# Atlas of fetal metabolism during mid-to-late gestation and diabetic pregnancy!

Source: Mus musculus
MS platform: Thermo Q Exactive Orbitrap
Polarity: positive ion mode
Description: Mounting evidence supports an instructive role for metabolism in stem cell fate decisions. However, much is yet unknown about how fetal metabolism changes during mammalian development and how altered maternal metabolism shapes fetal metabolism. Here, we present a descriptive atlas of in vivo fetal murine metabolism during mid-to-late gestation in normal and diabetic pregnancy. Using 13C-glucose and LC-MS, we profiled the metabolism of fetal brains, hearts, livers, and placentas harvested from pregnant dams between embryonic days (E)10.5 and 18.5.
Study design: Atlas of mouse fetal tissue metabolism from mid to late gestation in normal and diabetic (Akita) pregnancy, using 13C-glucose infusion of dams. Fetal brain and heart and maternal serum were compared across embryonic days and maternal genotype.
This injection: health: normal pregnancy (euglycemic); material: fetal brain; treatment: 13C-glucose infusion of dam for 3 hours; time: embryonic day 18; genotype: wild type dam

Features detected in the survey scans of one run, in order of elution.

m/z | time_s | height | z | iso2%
138.0424 | 265 | 9.7e4 | - | -
307.1498 | 265 | 7.6e4 | - | -
209.0679 | 265 | 6.7e4 | - | -
132.0906 | 265 | 5.9e4 | - | -
132.1115 | 265 | 5.8e4 | - | -
161.0915 | 265 | 5.7e4 | - | -
132.1100 | 265 | 4.6e4 | - | -
137.0643 | 265 | 4.5e4 | - | -
137.0508 | 265 | 4.3e4 | - | -
364.1347 | 265 | 4.2e4 | - | -
204.0990 | 265 | 3.5e4 | - | -
154.0718 | 265 | 3.5e4 | - | -
144.1073 | 265 | 2.4e4 | - | -
439.1832 | 265 | 1.8e4 | - | -
74.0968 | 265 | 1.5e4 | - | -
455.1865 | 265 | 1.4e4 | - | -
284.1589 | 265 | 1.1e4 | - | -
370.2319 | 268 | 1.7e5 | 1 | -
222.1066 | 268 | 1.6e5 | 1 | -
231.0730 | 268 | 1.2e5 | - | -
192.0648 | 268 | 1.0e5 | - | -
324.1274 | 268 | 8.6e4 | - | -
186.0866 | 268 | 8.1e4 | - | -
350.1904 | 268 | 7.9e4 | 1 | -
165.0856 | 268 | 6.7e4 | - | -
420.1777 | 268 | 5.1e4 | - | -
136.0752 | 268 | 3.6e4 | - | -
184.0573 | 268 | 3.5e4 | - | -
176.0652 | 268 | 3.4e4 | - | -
326.1796 | 268 | 3.3e4 | - | -
131.0529 | 268 | 3.1e4 | - | -
200.0536 | 268 | 2.6e4 | - | -
409.0663 | 268 | 2.6e4 | - | -
307.0922 | 268 | 2.6e4 | - | -
201.2399 | 268 | 2.4e4 | - | -
253.1282 | 268 | 2.3e4 | - | -
210.0784 | 268 | 2.2e4 | - | -
413.3714 | 268 | 2.1e4 | - | -
168.0761 | 268 | 1.9e4 | - | -
325.1419 | 268 | 1.4e4 | - | -
241.0784 | 271 | 1.9e5 | 1 | 17
132.0962 | 271 | 1.5e5 | - | -
76.0761 | 271 | 1.3e5 | - | -
132.1056 | 271 | 9.2e4 | - | -
198.0866 | 271 | 7.6e4 | - | -
204.0817 | 271 | 6.7e4 | - | -
132.0806 | 271 | 6.3e4 | - | -
345.1289 | 271 | 5.9e4 | - | -
258.0936 | 271 | 4.4e4 | - | -
173.1278 | 271 | 4.3e4 | - | -
197.0774 | 271 | 4.1e4 | - | -
346.1093 | 271 | 3.9e4 | - | -
189.1225 | 271 | 3.5e4 | - | -
321.0403 | 271 | 3.0e4 | - | -
322.1593 | 271 | 3.0e4 | - | -
144.1198 | 271 | 2.8e4 | - | -
257.0522 | 271 | 2.6e4 | - | -
144.0952 | 271 | 2.6e4 | - | -
273.0829 | 271 | 2.6e4 | - | -
274.0908 | 271 | 2.6e4 | - | -
373.1619 | 271 | 2.2e4 | - | -
449.2219 | 271 | 2.1e4 | - | -
353.2004 | 271 | 2.1e4 | - | -
175.9981 | 271 | 1.8e4 | - | -
388.1333 | 271 | 1.8e4 | - | -
197.9802 | 271 | 1.7e4 | - | -
387.1513 | 271 | 1.2e4 | - | -
204.1510 | 274 | 1.0e5 | 1 | -
200.1752 | 274 | 9.7e4 | - | -
164.0911 | 274 | 5.9e4 | - | -
261.1198 | 274 | 5.5e4 | - | -
342.3097 | 274 | 5.3e4 | - | -
244.0884 | 274 | 5.0e4 | - | -
132.0564 | 274 | 3.6e4 | - | -
204.1648 | 274 | 3.1e4 | - | -
455.2211 | 274 | 2.7e4 | - | -
132.1237 | 274 | 2.5e4 | - | -
269.1361 | 274 | 2.2e4 | - | -
81.0451 | 274 | 1.7e4 | - | -
186.1231 | 274 | 1.5e4 | - | -
85.0279 | 278 | 9.0e4 | - | -
132.1431 | 278 | 8.9e4 | - | -
205.1202 | 278 | 8.8e4 | - | -
190.0816 | 278 | 7.7e4 | - | -
102.0662 | 278 | 6.8e4 | - | -
145.0489 | 278 | 5.6e4 | - | -
206.1387 | 278 | 5.1e4 | - | -
241.1113 | 278 | 4.6e4 | - | -
370.1135 | 278 | 2.7e4 | - | -
152.0700 | 278 | 2.5e4 | - | -
319.0533 | 278 | 1.8e4 | - | -
174.1272 | 278 | 1.5e4 | - | -
117.1386 | 281 | 1.8e5 | - | -
132.0967 | 281 | 1.7e5 | - | -
204.0877 | 281 | 1.7e5 | - | -
187.1070 | 281 | 1.1e5 | - | -
133.0988 | 281 | 1.0e5 | - | -
202.1180 | 281 | 9.1e4 | - | -
413.1395 | 281 | 5.9e4 | - | -
134.1082 | 281 | 5.8e4 | - | -
